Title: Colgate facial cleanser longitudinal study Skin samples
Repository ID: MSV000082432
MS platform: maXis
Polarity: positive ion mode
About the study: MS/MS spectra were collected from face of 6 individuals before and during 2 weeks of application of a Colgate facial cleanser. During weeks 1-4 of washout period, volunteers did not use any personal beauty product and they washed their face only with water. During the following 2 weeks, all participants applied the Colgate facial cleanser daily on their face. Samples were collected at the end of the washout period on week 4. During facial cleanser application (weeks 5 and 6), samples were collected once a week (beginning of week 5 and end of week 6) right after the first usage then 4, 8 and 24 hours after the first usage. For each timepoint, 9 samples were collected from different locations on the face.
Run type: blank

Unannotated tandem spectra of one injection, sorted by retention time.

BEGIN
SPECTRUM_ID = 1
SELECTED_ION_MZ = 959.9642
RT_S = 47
mz|Int.
113.968|3
315.944|9
327.924|9
509.916|6
545.983|11
581.933|12
621.942|6
622.892|6
632.115|6
713.989|8
825.977|12
844.978|8
902.002|6
913.604|2
957.941|11
958.015|20
959.969|100
END

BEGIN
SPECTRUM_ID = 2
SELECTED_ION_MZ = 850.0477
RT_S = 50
mz|Int.
194.004|6
263.008|6
299.923|5
309.965|5
471.968|5
523.945|9
543.955|14
563.960|6
583.967|7
584.982|6
655.981|9
656.981|5
675.977|18
676.976|9
807.932|6
807.997|100
809.001|22
850.049|53
END

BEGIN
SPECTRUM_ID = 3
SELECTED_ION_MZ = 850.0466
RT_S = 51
mz|Int.
563.963|5
655.982|5
675.971|16
807.999|100
808.998|12
850.047|53
END

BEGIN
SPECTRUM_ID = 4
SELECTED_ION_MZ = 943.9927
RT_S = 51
mz|Int.
356.875|3
434.749|2
451.991|7
510.128|3
599.063|4
616.354|2
736.833|3
873.838|3
926.755|1
930.613|2
943.994|100
END

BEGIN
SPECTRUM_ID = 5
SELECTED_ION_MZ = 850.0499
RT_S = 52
mz|Int.
411.946|7
461.997|5
543.954|12
563.966|7
655.978|4
675.982|22
808.000|100
809.003|14
850.048|28
END

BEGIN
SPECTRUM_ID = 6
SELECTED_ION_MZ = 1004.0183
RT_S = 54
mz|Int.
86.088|10
157.085|10
339.225|6
344.225|8
441.135|6
507.048|6
591.872|5
621.906|6
685.944|7
730.556|4
759.307|6
922.045|5
922.932|7
944.002|100
944.991|42
945.366|5
949.389|4
END

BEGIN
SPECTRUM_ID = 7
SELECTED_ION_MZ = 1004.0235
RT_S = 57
mz|Int.
84.080|8
85.082|9
195.074|5
265.065|9
471.098|7
531.145|8
829.953|5
844.025|5
922.046|6
943.990|100
944.989|32
945.341|4
945.985|10
END

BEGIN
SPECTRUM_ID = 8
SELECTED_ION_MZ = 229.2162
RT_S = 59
mz|Int.
89.066|31
103.077|56
129.157|14
159.963|7
169.085|11
170.089|36
204.963|17
211.098|19
212.139|22
229.219|100
END

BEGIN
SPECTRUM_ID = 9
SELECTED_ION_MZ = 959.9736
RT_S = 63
mz|Int.
308.916|30
321.962|13
374.999|18
375.920|21
406.154|16
599.932|20
677.963|21
691.953|18
713.952|20
805.974|33
825.979|26
826.959|22
862.081|17
899.062|16
902.931|23
940.982|14
957.986|56
959.970|100
END

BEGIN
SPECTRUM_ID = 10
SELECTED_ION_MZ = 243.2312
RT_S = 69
mz|Int.
127.109|46
139.114|54
159.022|55
159.973|73
161.981|35
171.139|41
183.102|52
193.124|89
225.219|26
243.227|100
END

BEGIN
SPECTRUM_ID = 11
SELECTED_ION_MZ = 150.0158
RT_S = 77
mz|Int.
122.017|50
123.966|46
150.016|100
END

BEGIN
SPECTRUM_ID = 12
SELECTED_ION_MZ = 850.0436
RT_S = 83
mz|Int.
175.989|5
411.938|5
451.958|5
471.963|4
543.951|6
675.977|7
807.999|100
808.997|15
END
